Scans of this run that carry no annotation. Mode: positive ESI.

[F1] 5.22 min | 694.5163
448.782 4
474.465 11
492.475 10
493.480 2
579.534 26
624.401 2
654.409 3
654.435 2
664.979 9
694.514 100

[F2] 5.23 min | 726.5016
184.075 33
185.078 7
414.267 5
514.455 23
638.443 21
667.486 5
697.525 100
698.533 16
702.001 4
726.500 37

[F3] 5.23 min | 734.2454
184.071 6
557.159 3
616.174 100
638.161 2
674.228 17
676.544 11
734.247 6

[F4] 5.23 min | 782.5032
184.072 21
219.173 4
514.461 13
564.342 7
617.419 4
638.448 34
697.519 100
698.531 3
720.490 3
764.553 13

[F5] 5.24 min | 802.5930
184.072 22
219.175 3
784.579 100
802.591 83

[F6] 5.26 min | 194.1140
58.068 11
59.073 3
77.041 11
79.058 2
107.050 43
135.044 100
135.093 4
152.064 4
152.115 6

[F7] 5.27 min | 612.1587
207.032 13
223.063 30
281.051 83
297.082 52
299.060 7
355.070 81
371.108 9
373.080 7
595.138 19
612.162 100

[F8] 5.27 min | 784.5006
184.073 15
313.273 10
599.502 100
697.521 5
699.534 7
766.570 6
784.511 68

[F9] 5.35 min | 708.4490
88.113 11
501.482 1
519.507 1
524.504 2
525.505 8
593.518 2
621.348 13
648.470 1
649.495 15
708.442 100

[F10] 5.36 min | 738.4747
88.113 57
184.073 100
185.075 18
597.477 18
617.172 19
664.452 33
680.513 96
703.565 27
721.494 24
723.544 23

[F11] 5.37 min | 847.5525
219.175 5
334.172 4
394.199 3
552.337 8
664.490 10
770.508 16
787.558 4
788.487 9
830.531 19
847.559 100

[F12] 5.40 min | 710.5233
514.448 10
514.469 9
540.465 9
540.491 8
638.451 22
664.465 35
665.462 6
693.391 8
697.520 100
698.527 16

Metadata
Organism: Homo sapiens
Sample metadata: clinical group: control (non-SIDS death); material: postmortem serum; method: positive mode
Data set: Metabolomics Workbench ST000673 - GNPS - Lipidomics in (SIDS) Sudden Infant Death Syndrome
